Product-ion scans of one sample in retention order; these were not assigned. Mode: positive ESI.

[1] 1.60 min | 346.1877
72.0478 8
84.0146 10
86.0658 100
102.0253 10
144.0415 30
162.0535 41
183.0907 13
199.1604 34
201.1054 8
229.0999 19

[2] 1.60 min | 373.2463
86.0664 48
112.0594 24
129.0771 25
144.0422 77
146.0925 34
161.0702 28
162.0542 26
211.1008 78
285.1792 73
373.2469 100

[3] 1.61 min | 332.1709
70.0329 16
86.0657 100
102.0262 15
124.0135 16
132.0775 14
157.1114 46
173.1067 14
185.1439 20
201.0649 13
229.1371 13

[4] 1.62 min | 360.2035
72.0488 33
84.0129 14
86.0659 81
102.0263 12
144.0417 53
162.0537 100
171.1277 61
187.1226 15
199.1602 30
259.1121 19

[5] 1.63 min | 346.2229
86.0660 100
102.0264 10
134.0558 13
144.0411 24
157.1114 7
162.0535 31
199.0870 10
199.1608 24
217.0989 7
233.0954 11

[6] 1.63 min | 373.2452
84.0131 21
86.0662 48
112.0583 14
144.0413 100
146.0934 18
161.0699 54
211.1000 55
285.1761 41
308.1463 28
373.2483 56

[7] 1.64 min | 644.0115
171.0914 5
324.1741 11
326.1583 33
327.1627 6
340.1728 100
341.1788 17
342.1849 5
403.2147 8
432.2039 7
644.0090 25

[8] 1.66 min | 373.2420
84.0137 31
86.0667 63
129.0773 20
144.0416 100
161.0694 81
185.1434 26
211.0991 39
285.1784 25
308.1439 26
373.2468 33

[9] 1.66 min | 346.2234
86.0659 100
102.0273 9
134.0567 23
143.0949 15
144.0410 37
162.0533 38
185.0715 12
199.0902 12
199.1599 20
233.0940 13

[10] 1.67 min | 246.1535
83.0184 3
84.0502 12
84.9980 100
86.0006 4
86.0672 14
110.0424 4
129.0767 14
144.0746 6
187.0752 13
246.1548 9

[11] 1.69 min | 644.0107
187.0895 12
324.1769 35
325.1814 7
326.1567 20
340.1731 100
341.1777 18
385.1991 8
403.2126 21
432.2020 6
644.0093 28

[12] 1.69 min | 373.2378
84.0148 9
86.0662 50
129.0759 11
144.0415 100
148.0368 10
161.0698 60
183.1253 9
185.1442 15
199.1609 13
261.1288 13

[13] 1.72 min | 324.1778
84.0136 6
84.0481 8
86.0643 9
105.0395 4
113.0435 4
120.0538 9
129.0472 4
129.0751 11
216.1192 3
324.1768 100

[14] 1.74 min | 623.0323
324.1788 14
393.9624 17
415.9659 11
455.9836 13
475.9887 20
477.9845 28
540.0031 84
541.0076 11
558.0156 28
623.0308 100

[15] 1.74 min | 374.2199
86.0659 100
129.0761 26
144.0414 26
148.0362 22
162.0535 40
187.1228 16
199.1608 37
261.1283 22
263.1090 15
308.1457 24

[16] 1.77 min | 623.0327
393.9619 12
413.9690 10
415.9649 13
455.9810 12
475.9877 17
477.9858 29
540.0038 82
541.0068 10
558.0134 25
623.0320 100

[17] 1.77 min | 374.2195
84.0492 20
86.0662 100
129.0762 30
144.0421 27
162.0530 57
199.1613 34
215.1208 25
261.1295 27
263.1096 23
308.1449 25

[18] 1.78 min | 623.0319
331.9430 12
393.9624 20
413.9677 11
415.9657 14
455.9805 15
475.9886 22
477.9846 33
540.0039 92
558.0153 26
623.0312 100

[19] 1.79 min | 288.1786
86.0663 100
104.0420 58
129.0769 9
157.1116 30
173.0264 8
175.0872 27
180.9962 10
185.1058 6
199.0091 8
217.0215 10

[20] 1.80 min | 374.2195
84.0505 18
86.0658 100
129.0770 43
134.0564 13
144.0407 20
162.0540 31
197.1470 12
199.1603 19
215.1214 17
308.1447 20

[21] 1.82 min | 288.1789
70.0349 6
86.0660 100
104.0420 35
155.0143 6
157.1109 21
175.0864 31
185.1055 8
199.0096 8
217.0216 11
235.0350 6

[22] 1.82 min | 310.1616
84.0484 8
110.0433 3
120.0546 14
129.0760 14
130.0254 3
136.0391 3
156.0550 4
192.0425 3
253.0891 3
310.1617 100

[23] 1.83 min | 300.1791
70.0326 100
86.0660 46
104.0419 16
129.0767 20
130.0608 9
132.0771 15
141.0783 91
169.0766 24
187.0868 16
203.1202 25

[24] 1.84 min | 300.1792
70.0326 100
86.0657 60
116.0444 17
129.0765 17
132.0763 22
141.0779 87
157.1111 21
169.0753 22
187.0866 14
203.1182 19

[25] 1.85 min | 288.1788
69.0360 7
84.0504 7
86.0659 100
87.0681 11
104.0422 55
143.0589 9
157.1107 21
175.0876 25
180.9937 8
217.0197 9

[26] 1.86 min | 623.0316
331.9412 9
393.9634 17
413.9697 11
415.9655 12
455.9807 15
475.9886 19
477.9845 29
540.0035 82
558.0146 25
623.0313 100

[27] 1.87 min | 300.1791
70.0324 100
84.0501 19
86.0658 74
129.0759 19
132.0764 27
141.0779 89
143.0940 17
157.1093 26
169.0759 22
203.1193 19

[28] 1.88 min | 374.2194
84.0508 21
86.0664 100
116.0452 24
129.0771 22
134.0559 22
144.0402 20
199.1611 42
215.1212 23
227.0842 31
245.0979 30

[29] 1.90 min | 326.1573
115.0582 9
120.0538 6
154.0252 7
183.0588 7
239.1199 26
278.1392 11
296.1447 29
297.1467 7
308.1611 8
326.1574 100

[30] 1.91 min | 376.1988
86.0658 100
120.0536 45
129.0764 31
134.0554 35
196.0408 43
199.1625 34
215.1208 26
217.0785 25
227.0843 33
245.0968 25

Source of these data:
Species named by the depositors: Several mushrooms species
Acquired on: impact HD
This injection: setting: wild collected, mushroom festival, rural; material: mushroom fruiting body tissue; extract: methanol
Data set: Mount Pisgah Mushrooms 2019 Samples
